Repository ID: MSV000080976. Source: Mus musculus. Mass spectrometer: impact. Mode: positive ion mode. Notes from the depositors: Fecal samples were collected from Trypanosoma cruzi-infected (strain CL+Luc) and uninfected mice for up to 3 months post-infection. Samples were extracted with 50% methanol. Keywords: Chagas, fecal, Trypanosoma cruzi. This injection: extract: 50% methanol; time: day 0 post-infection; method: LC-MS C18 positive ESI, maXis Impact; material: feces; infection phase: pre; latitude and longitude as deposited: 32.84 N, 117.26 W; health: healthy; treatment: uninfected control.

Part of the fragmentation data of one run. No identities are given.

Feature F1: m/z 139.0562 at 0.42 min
66.0384 5
92.0277 5
93.0486 100
94.0455 9
95.0651 11
110.0382 37
119.0391 35
120.0411 7
121.0429 63
122.0444 6
137.0491 47

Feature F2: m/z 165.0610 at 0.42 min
77.0428 22
84.0850 11
84.9639 11
91.0582 45
94.0463 10
95.0526 100
103.0577 20
105.0471 33
110.0724 9
119.0230 11
119.0522 35
120.0600 5
123.0470 37
124.0530 12
135.0345 6
149.0487 29

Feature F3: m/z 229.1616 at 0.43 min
70.0700 16
96.0844 7
114.0583 13
116.0735 16
124.0787 5
125.0733 11
142.0897 100
143.0930 5
171.0797 5
196.0641 14

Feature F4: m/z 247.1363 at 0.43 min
69.0756 6
70.0695 16
72.0847 35
84.0485 100
84.0852 17
86.0996 72
88.0427 8
101.0116 8
102.0588 14
112.0533 10
113.0384 42
116.0740 80
117.0746 6
118.0894 11
119.0234 16
129.0058 20
130.0535 23
130.0901 12
131.0225 8
132.1044 9
142.0917 8
143.0224 21
147.0160 24
148.0625 18
161.0320 19
173.0330 7
177.0269 10
227.1091 10

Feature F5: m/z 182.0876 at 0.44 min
91.0581 100
92.0609 5
95.0529 46
105.0480 15
107.0525 18
118.0684 7
119.0525 61
123.0472 46
136.0787 62
147.0472 7

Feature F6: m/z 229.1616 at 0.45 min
70.0700 20
96.0838 8
114.0588 9
116.0734 10
124.0789 6
125.0742 5
142.0889 100
227.1394 4

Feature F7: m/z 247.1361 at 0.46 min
70.0687 32
72.0848 16
84.0485 59
84.0852 19
86.1002 75
101.0118 15
102.0582 19
113.0374 38
116.0735 100
118.0891 11
119.0214 15
129.0074 15
130.0541 15
130.0890 15
132.1047 12
133.0330 6
133.0645 10
137.0326 8
143.0214 18
147.0158 29
147.1171 7
148.0645 16
149.0322 7
152.0752 7
161.0326 9
163.0491 8
181.1018 10
227.1051 14

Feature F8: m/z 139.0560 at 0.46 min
67.0362 4
82.0441 17
92.0285 11
92.0632 11
93.0485 33
94.0449 14
95.0500 6
95.0648 5
103.0575 10
105.0488 6
110.0389 53
111.0402 6
119.0388 72
120.0402 6
121.0431 19
137.0489 100
139.0530 5

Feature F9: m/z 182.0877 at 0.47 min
77.0432 4
91.0582 100
92.0612 5
95.0531 45
105.0481 15
107.0527 18
109.0681 4
118.0680 6
119.0525 57
123.0472 47
136.0790 63
147.0471 6

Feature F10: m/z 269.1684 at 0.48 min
83.0646 6
86.1005 6
93.0489 7
110.0744 82
111.0766 5
136.0649 12
137.0488 100
138.0510 5
152.0592 9

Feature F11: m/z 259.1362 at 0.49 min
70.0710 10
84.0491 21
84.0848 100
84.9630 5
86.1006 62
104.1123 5
110.0711 7
112.0545 6
114.0576 7
125.0053 6
128.0745 6
129.1049 4
130.0527 43
130.0907 14
132.1044 39
142.0525 8
147.0173 6
147.0791 11
148.0646 4
168.1044 5
170.0840 13
195.1159 45
213.1261 34

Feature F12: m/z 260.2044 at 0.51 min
84.0486 18
84.0850 60
86.1007 100
130.0531 40
130.0899 12
132.1054 65
147.0813 12
147.1162 4
170.0840 11
195.1155 13
213.1255 8

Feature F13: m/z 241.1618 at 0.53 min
70.0697 13
84.0467 10
84.0851 46
86.0997 14
91.0589 23
110.0752 19
112.0511 21
116.0746 12
118.0687 15
119.0520 28
120.0545 8
123.0468 34
126.0668 10
128.1085 12
129.0577 9
130.0884 12
136.0796 100
137.0851 30
144.1055 9
147.0478 13
152.0759 14
156.0788 11
162.0561 15
165.0565 35
172.0846 11
196.1003 24
218.0905 21
219.0992 10

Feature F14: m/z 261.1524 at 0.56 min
69.0755 6
84.0478 15
84.0847 50
85.0888 4
86.1003 100
87.1028 4
102.0600 6
130.0533 27
130.0895 11
131.0604 5
132.1053 75
147.0163 4
147.0800 6
147.1155 5
148.0629 4
213.1248 4
246.0880 4

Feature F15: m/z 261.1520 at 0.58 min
84.0483 32
84.0846 95
85.0872 6
86.1004 100
87.1046 5
101.0122 8
102.0588 6
124.0431 5
129.0060 10
129.1067 16
130.0548 32
130.0897 14
131.0575 5
132.1046 33
136.0801 12
143.0208 6
147.0179 9
147.0803 13
147.1153 8
148.0641 18
156.0765 5
161.0331 11
168.1026 5
195.1159 9
213.1245 6
243.1719 5
246.0884 14
254.0573 6

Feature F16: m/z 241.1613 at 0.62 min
70.0720 5
79.0597 4
84.0851 23
86.1006 4
91.0582 16
95.0503 4
110.0741 23
112.0529 6
119.0530 28
123.0476 24
128.1110 5
134.0644 8
136.0793 100
137.0829 8
144.0556 5
144.1063 4
150.0573 21
161.0309 4
162.0580 39
163.0609 4
165.0583 18
168.1064 4
182.0834 4
195.0387 6
196.0996 19
213.1694 5

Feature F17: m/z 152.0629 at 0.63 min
86.9963 25
96.9890 7
98.9783 6
103.0429 4
104.0541 8
105.0074 21
107.0362 6
110.0102 5
110.0382 38
118.0397 5
123.0167 9
128.0238 9
128.0491 10
133.0561 8
134.0495 6
135.0333 100
136.0183 6
136.0382 5
152.0596 29

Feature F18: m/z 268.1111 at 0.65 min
110.0748 7
136.0651 67
137.0494 100
138.0511 8
152.0599 43

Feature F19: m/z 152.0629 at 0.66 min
80.0286 9
82.0172 6
82.0435 5
86.9959 25
87.9994 5
92.0541 9
104.0515 8
105.0064 21
106.0068 6
107.0392 10
108.0481 6
110.0112 5
110.0381 47
123.0173 11
128.0235 15
128.0501 10
133.0535 5
134.0508 7
135.0331 100
146.0358 4
152.0605 36

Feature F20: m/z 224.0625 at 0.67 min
106.0686 5
116.0523 13
134.0637 24
144.0481 17
162.0580 100
163.0611 5
164.0367 8

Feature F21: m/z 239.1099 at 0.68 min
84.0846 17
86.1016 4
91.0577 18
110.0731 7
119.0526 24
123.0473 26
128.1102 8
129.1045 5
136.0791 100
147.0484 13
150.0584 11
162.0582 25
165.0573 26

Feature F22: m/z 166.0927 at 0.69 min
79.0584 5
91.0582 8
93.0739 7
95.0527 4
103.0578 71
104.0609 5
105.0484 10
120.0841 100
121.0873 7

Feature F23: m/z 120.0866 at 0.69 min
72.0856 4
77.0431 35
78.0482 6
80.0556 5
91.0577 45
92.0617 4
95.0535 31
103.0578 100
104.0599 14
105.0483 78
106.0506 6
118.0683 10
120.0840 19

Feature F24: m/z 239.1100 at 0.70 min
84.0839 7
91.0591 11
110.0754 6
119.0526 20
123.0465 35
136.0785 100
137.0823 4
144.0491 5
147.0476 9
162.0581 15
165.0567 25
182.0844 8
196.0992 4

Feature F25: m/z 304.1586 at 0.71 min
72.0862 11
83.0640 7
84.0502 19
86.1001 34
88.0420 7
93.0487 11
102.0582 19
110.0743 100
116.0746 23
118.0888 8
120.0852 16
124.0434 12
129.1074 11
137.0493 15
141.0680 18
143.1200 35
145.0598 7
156.0784 10
159.0777 13
162.0598 20
166.0890 8
172.0781 7
173.1312 15
174.0431 8
187.0740 7
212.1225 9
256.0128 8
264.0389 8

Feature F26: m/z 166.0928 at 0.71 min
77.0432 4
79.0587 5
91.0581 8
93.0739 6
95.0529 4
103.0579 77
104.0613 5
105.0481 11
120.0841 100
121.0872 6

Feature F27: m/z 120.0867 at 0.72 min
77.0437 29
91.0583 43
92.0624 5
95.0525 24
102.0488 9
103.0579 100
104.0609 12
105.0482 73
118.0693 6
120.0835 18

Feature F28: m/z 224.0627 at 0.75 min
106.0683 5
116.0530 12
134.0637 21
144.0483 16
162.0578 100
163.0606 6
164.0371 7

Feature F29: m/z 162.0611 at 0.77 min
77.0419 9
79.0583 26
80.0566 5
89.0425 57
91.0578 15
93.0729 6
95.0525 14
103.0583 86
104.0536 16
105.0485 49
106.0673 10
107.0532 46
115.0564 10
116.0522 100
117.0368 8
117.0596 21
119.0747 7
120.0452 5
120.0835 100
131.0492 6
132.0468 9
133.0534 32
134.0638 57
135.0670 9
144.0499 44
145.0532 5
159.0325 9

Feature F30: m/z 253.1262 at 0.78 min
84.0852 9
103.0580 7
110.0746 15
119.0505 14
120.0833 24
123.0482 10
129.1064 5
136.0784 57
137.0490 100
137.0814 6
138.0501 5
147.0443 12
147.1150 5
149.0751 5
156.0807 9
161.0748 4
162.0567 5
165.0576 29
182.0836 11
195.1193 6

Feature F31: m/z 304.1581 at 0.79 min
70.0704 4
72.0854 5
83.0613 5
84.0484 5
84.0856 6
86.1006 24
93.0472 6
102.0593 8
110.0749 100
118.0908 6
120.0833 11
129.1035 5
130.0891 7
134.0464 10
137.0486 12
141.0706 7
143.1208 28
159.0804 11
162.0570 10
219.9921 7
238.0043 10
256.0164 6

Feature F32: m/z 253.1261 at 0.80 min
84.0848 7
91.0587 5
110.0742 10
117.0590 4
119.0503 6
120.0847 23
123.0480 8
136.0792 42
137.0489 100
138.0522 5
165.0581 16
182.0837 8
195.1148 6

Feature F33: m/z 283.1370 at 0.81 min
70.0699 10
74.0647 14
84.0497 5
84.0843 8
86.1013 5
103.0592 8
110.0734 5
116.0761 7
119.0529 8
120.0578 5
120.0842 100
121.0867 10
123.0475 15
130.0873 5
134.0650 7
135.0331 9
136.0790 46
141.1065 6
146.0626 12
147.0487 8
150.0800 7
152.0601 76
153.0419 16
162.0600 13
165.0578 37
174.9695 5
182.0816 17
188.0763 11

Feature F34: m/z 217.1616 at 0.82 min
70.0693 32
72.0854 100
84.0837 6
86.1008 11
116.0741 59
117.0772 5
118.0890 8

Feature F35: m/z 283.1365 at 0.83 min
70.0704 9
74.0639 7
84.0845 5
103.0582 14
107.0535 5
116.0754 10
117.0769 5
119.0530 12
120.0841 100
123.0484 13
123.0943 5
134.0640 8
135.0319 6
136.0785 71
141.1054 5
146.0633 19
147.0466 8
150.0799 7
152.0596 42
153.0433 14
162.0596 7
165.0581 34
166.0889 11
177.0571 7
182.0838 15
188.0743 18
192.1046 5
281.1515 6

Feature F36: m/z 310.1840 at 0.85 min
70.0706 39
83.0643 5
84.0475 17
98.0638 15
103.0559 6
116.0740 25
119.0525 8
120.0842 35
123.0475 16
126.0589 12
129.1068 5
136.0791 58
146.0633 21
147.0470 6
150.0569 7
162.0557 10
165.0558 30
166.0650 5
166.0887 13
167.1206 6
182.0855 11
202.0854 7
213.1256 100
219.9940 16
238.0020 34
247.1087 8
256.0163 17
292.1365 5

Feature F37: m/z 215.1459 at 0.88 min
70.0702 18
72.0854 45
84.0854 6
84.9641 6
110.0738 4
116.0737 100
117.0781 8

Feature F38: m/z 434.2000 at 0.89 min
72.0846 27
86.1004 29
120.0843 75
123.0478 16
127.0888 24
129.1047 15
152.0586 14
159.0615 22
166.0892 51
169.1007 100
201.0715 49
202.0780 14
215.1446 18
217.0853 19
233.1532 15
240.1735 20
257.2004 25
266.1054 21
272.1418 31
289.1730 16
304.1174 16
306.1326 19
323.1595 49
363.1210 15
374.1679 43
392.1789 50
416.1825 29
417.1684 16

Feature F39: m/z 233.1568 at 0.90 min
74.0639 75
84.0460 5
86.1008 100
87.1031 7
103.0566 4
130.0904 4
132.1045 26
142.1276 8
169.1424 7
187.1469 10
231.1698 5

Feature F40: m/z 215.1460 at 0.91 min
70.0695 32
72.0857 64
84.0850 7
84.9643 5
110.0753 6
116.0740 100

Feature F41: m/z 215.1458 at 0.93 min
70.0699 42
72.0851 50
116.0740 100

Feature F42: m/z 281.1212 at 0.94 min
84.0848 6
103.0570 9
120.0837 100
121.0868 10
130.0908 5
134.0633 7
136.0795 9
146.0619 5
165.0566 5
188.0748 7
235.1465 7
235.1819 7

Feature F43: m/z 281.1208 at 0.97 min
70.0694 4
86.1005 5
103.0586 8
110.0759 6
120.0840 100
121.0868 6
130.0897 4
134.0639 10
136.0772 6
146.0607 5
147.1171 6
151.1256 11
176.0713 5
219.1868 6
235.1460 15
235.1818 16
236.1838 4

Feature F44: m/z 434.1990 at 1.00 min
72.0861 11
110.0744 9
112.1152 10
127.0900 22
143.1214 9
151.0882 12
159.0622 13
169.1000 100
189.1275 9
200.1407 9
201.0717 72
233.1521 11
235.0614 11
240.1722 9
252.0843 8
257.1995 16
267.1832 10
272.1409 19
289.1709 12
306.1308 23
323.1611 33
347.1573 9
374.1688 17
375.1636 8
392.1790 42
394.1780 8
416.1810 18
417.1677 12

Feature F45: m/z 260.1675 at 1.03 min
83.0641 33
84.0486 100
84.0837 8
85.0321 5
86.1001 72
93.0489 4
101.0746 14
102.0591 6
110.0751 13
120.0839 6
129.0685 19
129.1039 7
130.0875 6
132.1048 35
133.1074 5
136.0820 4
141.0669 10
143.1205 7
147.1166 10
152.1106 4
175.1207 6
196.1486 12
197.1310 55
242.1523 46
243.1361 7

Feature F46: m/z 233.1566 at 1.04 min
74.0647 100
84.0490 7
84.0849 5
86.1006 93
113.0734 6
124.1151 6
132.1049 28
136.0793 6
142.1266 18
169.1369 7
187.1467 10

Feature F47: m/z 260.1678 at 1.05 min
70.0689 9
83.0645 37
84.0484 82
84.0835 15
86.1011 100
87.1036 5
101.0760 5
110.0753 6
120.0843 7
129.0665 5
129.1041 5
130.0905 13
132.1056 29
136.0803 5
141.0699 7
143.1225 16
175.1219 5
196.1487 14
197.1323 28
198.1339 7
242.1525 32

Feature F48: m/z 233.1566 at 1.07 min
74.0645 84
84.0489 8
86.1005 100
124.1153 4
126.1313 4
132.1053 41
142.1268 12
169.1367 6
187.1465 16

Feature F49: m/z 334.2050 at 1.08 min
74.0642 7
84.0860 6
86.1008 44
101.0754 9
110.0738 9
129.1046 5
130.0529 7
142.1261 25
143.1218 9
148.0620 4
156.0796 5
157.1381 13
162.0591 6
166.0882 5
169.1360 6
173.0950 5
187.1469 100
188.1494 6
215.1421 6

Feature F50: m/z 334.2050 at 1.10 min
74.0650 8
84.0488 6
84.0845 7
86.0995 49
101.0752 12
120.0691 6
124.1171 5
128.0730 5
129.1066 9
130.0527 8
130.0891 7
132.1055 5
136.0817 5
142.1276 24
143.1227 12
146.0611 5
148.0628 5
157.0629 9
157.1364 15
162.0558 4
166.0551 4
166.0880 7
169.1385 8
174.0924 6
187.1465 100
188.1490 6
215.1422 5
222.0122 5

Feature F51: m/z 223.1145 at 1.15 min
84.0855 5
93.0752 8
103.0582 22
107.0546 5
120.0845 100
121.0883 4
130.0703 9
132.0490 6
146.0628 18
186.0939 5
